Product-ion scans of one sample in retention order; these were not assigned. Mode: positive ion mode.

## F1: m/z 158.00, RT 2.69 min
peaks:
- mz: 125.003
  intensity: 100
- mz: 97.008
  intensity: 49
- mz: 106.992
  intensity: 28
- mz: 78.998
  intensity: 15

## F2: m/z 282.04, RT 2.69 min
peaks:
- mz: 282.043
  intensity: 100
- mz: 254.048
  intensity: 27
- mz: 211.006
  intensity: 25
- mz: 236.037
  intensity: 13
- mz: 221.014
  intensity: 7
- mz: 66.050
  intensity: 5
- mz: 267.999
  intensity: 5
- mz: 66.046
  intensity: 4
- mz: 254.090
  intensity: 4
- mz: 210.022
  intensity: 4
- mz: 238.052
  intensity: 3
- mz: 192.048
  intensity: 2
- mz: 183.011
  intensity: 2
- mz: 182.027
  intensity: 2
- mz: 176.070
  intensity: 2
- mz: 167.015
  intensity: 2
- mz: 237.045
  intensity: 1
- mz: 136.061
  intensity: 1
- mz: 91.058
  intensity: 1

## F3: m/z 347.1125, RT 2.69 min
peaks:
- mz: 267.050
  intensity: 100
- mz: 347.112
  intensity: 97
- mz: 181.049
  intensity: 44
- mz: 291.050
  intensity: 15
- mz: 153.055
  intensity: 7
- mz: 55.055
  intensity: 6
- mz: 83.050
  intensity: 6
- mz: 249.039
  intensity: 5

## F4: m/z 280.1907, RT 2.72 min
peaks:
- mz: 262.180
  intensity: 100
- mz: 124.040
  intensity: 54
- mz: 138.055
  intensity: 13
- mz: 166.086
  intensity: 9
- mz: 149.023
  intensity: 8
- mz: 150.027
  intensity: 7
- mz: 192.102
  intensity: 7

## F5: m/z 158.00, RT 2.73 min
peaks:
- mz: 125.003
  intensity: 100
- mz: 97.008
  intensity: 48
- mz: 106.992
  intensity: 27
- mz: 78.998
  intensity: 15
- mz: 139.018
  intensity: 5

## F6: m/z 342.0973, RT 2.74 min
peaks:
- mz: 296.092
  intensity: 100
- mz: 342.097
  intensity: 47
- mz: 120.081
  intensity: 25
- mz: 195.029
  intensity: 24
- mz: 103.055
  intensity: 13
- mz: 314.102
  intensity: 10
- mz: 268.097
  intensity: 7
- mz: 194.045
  intensity: 4
- mz: 79.055
  intensity: 4

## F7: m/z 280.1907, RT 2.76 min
peaks:
- mz: 262.180
  intensity: 100
- mz: 124.039
  intensity: 52
- mz: 138.055
  intensity: 15
- mz: 166.086
  intensity: 9
- mz: 192.101
  intensity: 6
- mz: 150.027
  intensity: 4

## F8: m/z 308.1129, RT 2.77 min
peaks:
- mz: 308.113
  intensity: 100
- mz: 252.050
  intensity: 64
- mz: 195.029
  intensity: 59
- mz: 280.118
  intensity: 55
- mz: 262.107
  intensity: 32
- mz: 196.060
  intensity: 31
- mz: 86.097
  intensity: 30
- mz: 179.034
  intensity: 26
- mz: 194.045
  intensity: 15
- mz: 208.060
  intensity: 12
- mz: 151.039
  intensity: 11
- mz: 224.055
  intensity: 9
- mz: 139.039
  intensity: 7
- mz: 69.071
  intensity: 6
- mz: 111.045
  intensity: 4
- mz: 67.055
  intensity: 4
- mz: 178.050
  intensity: 3
- mz: 206.045
  intensity: 3
- mz: 190.050
  intensity: 3

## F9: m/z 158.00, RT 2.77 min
peaks:
- mz: 125.003
  intensity: 100
- mz: 97.008
  intensity: 49
- mz: 106.992
  intensity: 27
- mz: 78.998
  intensity: 14
- mz: 139.018
  intensity: 4

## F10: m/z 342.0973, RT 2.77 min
peaks:
- mz: 296.092
  intensity: 100
- mz: 342.097
  intensity: 46
- mz: 120.081
  intensity: 30
- mz: 195.029
  intensity: 28
- mz: 103.055
  intensity: 15
- mz: 314.102
  intensity: 9
- mz: 268.097
  intensity: 6
- mz: 194.045
  intensity: 6
- mz: 79.055
  intensity: 5
- mz: 222.091
  intensity: 5

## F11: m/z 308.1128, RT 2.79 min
peaks:
- mz: 308.113
  intensity: 100
- mz: 252.050
  intensity: 78
- mz: 195.029
  intensity: 50
- mz: 280.118
  intensity: 44
- mz: 196.060
  intensity: 35
- mz: 179.034
  intensity: 30
- mz: 86.097
  intensity: 29
- mz: 262.107
  intensity: 25
- mz: 208.060
  intensity: 14
- mz: 151.039
  intensity: 13
- mz: 194.045
  intensity: 11
- mz: 224.056
  intensity: 7
- mz: 67.055
  intensity: 5
- mz: 139.039
  intensity: 5
- mz: 69.071
  intensity: 4
- mz: 111.045
  intensity: 4

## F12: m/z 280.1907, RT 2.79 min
peaks:
- mz: 262.180
  intensity: 100
- mz: 124.039
  intensity: 53
- mz: 138.055
  intensity: 16
- mz: 166.086
  intensity: 9
- mz: 192.102
  intensity: 6

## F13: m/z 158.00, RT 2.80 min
peaks:
- mz: 125.003
  intensity: 100
- mz: 97.008
  intensity: 52
- mz: 106.992
  intensity: 28
- mz: 78.998
  intensity: 15
- mz: 139.018
  intensity: 4

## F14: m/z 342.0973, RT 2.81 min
peaks:
- mz: 296.092
  intensity: 100
- mz: 342.097
  intensity: 46
- mz: 120.081
  intensity: 25
- mz: 195.029
  intensity: 22
- mz: 103.055
  intensity: 12
- mz: 314.102
  intensity: 9
- mz: 268.096
  intensity: 6
- mz: 222.091
  intensity: 5
- mz: 107.049
  intensity: 4
- mz: 79.055
  intensity: 4

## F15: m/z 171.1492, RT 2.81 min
peaks:
- mz: 171.149
  intensity: 100
- mz: 72.045
  intensity: 54
- mz: 89.072
  intensity: 52
- mz: 83.086
  intensity: 16
- mz: 55.055
  intensity: 10
- mz: 126.956
  intensity: 5
- mz: 69.071
  intensity: 5
- mz: 148.018
  intensity: 5
- mz: 97.008
  intensity: 4
- mz: 144.966
  intensity: 3
- mz: 53.940
  intensity: 3
- mz: 88.953
  intensity: 3

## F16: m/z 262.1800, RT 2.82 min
peaks:
- mz: 262.180
  intensity: 100
- mz: 124.039
  intensity: 55
- mz: 138.055
  intensity: 19
- mz: 166.086
  intensity: 10
- mz: 192.102
  intensity: 6
- mz: 152.071
  intensity: 5
- mz: 97.102
  intensity: 4

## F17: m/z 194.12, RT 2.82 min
peaks:
- mz: 194.118
  intensity: 100
- mz: 135.044
  intensity: 57
- mz: 58.066
  intensity: 15
- mz: 107.050
  intensity: 14
- mz: 170.973
  intensity: 5
- mz: 137.060
  intensity: 3
- mz: 141.970
  intensity: 2

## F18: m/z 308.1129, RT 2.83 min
peaks:
- mz: 308.113
  intensity: 100
- mz: 195.029
  intensity: 49
- mz: 86.097
  intensity: 48
- mz: 280.118
  intensity: 42
- mz: 252.050
  intensity: 32
- mz: 262.108
  intensity: 19
- mz: 196.061
  intensity: 16
- mz: 194.045
  intensity: 15
- mz: 179.034
  intensity: 14
- mz: 151.039
  intensity: 9
- mz: 139.039
  intensity: 6
- mz: 69.071
  intensity: 6
- mz: 208.061
  intensity: 4
- mz: 224.055
  intensity: 4
- mz: 111.044
  intensity: 3
- mz: 166.050
  intensity: 3
- mz: 67.055
  intensity: 2

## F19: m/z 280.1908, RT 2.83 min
peaks:
- mz: 262.180
  intensity: 100
- mz: 124.040
  intensity: 49
- mz: 138.055
  intensity: 12
- mz: 166.086
  intensity: 10
- mz: 192.102
  intensity: 6

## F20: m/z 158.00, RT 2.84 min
peaks:
- mz: 125.003
  intensity: 100
- mz: 97.008
  intensity: 52
- mz: 106.992
  intensity: 28
- mz: 78.998
  intensity: 16
- mz: 139.018
  intensity: 4

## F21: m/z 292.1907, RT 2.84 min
peaks:
- mz: 292.191
  intensity: 100
- mz: 274.180
  intensity: 56
- mz: 124.039
  intensity: 42
- mz: 138.055
  intensity: 22
- mz: 264.123
  intensity: 13
- mz: 204.101
  intensity: 10
- mz: 150.055
  intensity: 7
- mz: 152.070
  intensity: 6
- mz: 109.101
  intensity: 6
- mz: 166.086
  intensity: 3
- mz: 95.086
  intensity: 3
- mz: 67.055
  intensity: 3
- mz: 190.087
  intensity: 3
- mz: 218.117
  intensity: 3
- mz: 206.117
  intensity: 2
- mz: 191.058
  intensity: 2
- mz: 192.102
  intensity: 2
- mz: 151.148
  intensity: 2

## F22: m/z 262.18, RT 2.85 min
peaks:
- mz: 262.180
  intensity: 100
- mz: 124.039
  intensity: 52
- mz: 138.055
  intensity: 13
- mz: 166.086
  intensity: 7
- mz: 192.102
  intensity: 7
- mz: 152.071
  intensity: 4
- mz: 55.055
  intensity: 4
- mz: 97.102
  intensity: 3

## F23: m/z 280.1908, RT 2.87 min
peaks:
- mz: 262.180
  intensity: 100
- mz: 124.039
  intensity: 52
- mz: 138.055
  intensity: 15
- mz: 166.086
  intensity: 10
- mz: 192.102
  intensity: 6

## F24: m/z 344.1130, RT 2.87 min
peaks:
- mz: 298.107
  intensity: 100
- mz: 344.113
  intensity: 51
- mz: 151.039
  intensity: 28
- mz: 179.034
  intensity: 18
- mz: 120.081
  intensity: 16
- mz: 91.055
  intensity: 7
- mz: 105.070
  intensity: 4

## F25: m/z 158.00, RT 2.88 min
peaks:
- mz: 125.003
  intensity: 100
- mz: 97.008
  intensity: 48
- mz: 106.992
  intensity: 26
- mz: 78.998
  intensity: 16

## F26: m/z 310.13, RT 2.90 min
peaks:
- mz: 264.123
  intensity: 100
- mz: 310.128
  intensity: 47
- mz: 179.034
  intensity: 36
- mz: 208.060
  intensity: 26
- mz: 151.039
  intensity: 11
- mz: 222.076
  intensity: 8

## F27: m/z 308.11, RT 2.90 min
peaks:
- mz: 308.113
  intensity: 100
- mz: 195.029
  intensity: 51
- mz: 252.050
  intensity: 50
- mz: 280.118
  intensity: 43
- mz: 86.097
  intensity: 38
- mz: 262.107
  intensity: 26
- mz: 196.060
  intensity: 25
- mz: 179.034
  intensity: 20
- mz: 194.045
  intensity: 18
- mz: 151.039
  intensity: 14
- mz: 208.061
  intensity: 8
- mz: 224.055
  intensity: 6
- mz: 69.071
  intensity: 6
- mz: 139.039
  intensity: 6
- mz: 178.051
  intensity: 3
- mz: 111.044
  intensity: 2

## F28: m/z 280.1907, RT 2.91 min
peaks:
- mz: 262.180
  intensity: 100
- mz: 124.039
  intensity: 52
- mz: 138.055
  intensity: 15
- mz: 166.086
  intensity: 9
- mz: 192.102
  intensity: 6

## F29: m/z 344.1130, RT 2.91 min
peaks:
- mz: 298.107
  intensity: 100
- mz: 344.113
  intensity: 42
- mz: 151.039
  intensity: 25
- mz: 179.034
  intensity: 20
- mz: 120.081
  intensity: 15
- mz: 91.055
  intensity: 5

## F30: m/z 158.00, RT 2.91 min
peaks:
- mz: 125.003
  intensity: 100
- mz: 97.008
  intensity: 49
- mz: 106.992
  intensity: 30
- mz: 78.998
  intensity: 14
- mz: 139.018
  intensity: 4

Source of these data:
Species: Epicoccum nigrum
Instrument: Q Exactive Plus
Preparation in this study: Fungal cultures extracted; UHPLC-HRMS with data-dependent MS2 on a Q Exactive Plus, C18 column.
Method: UHPLC-HRMS ddMS2 C18 Q Exactive Plus
Study: environmental fungi dataset 01
Accession: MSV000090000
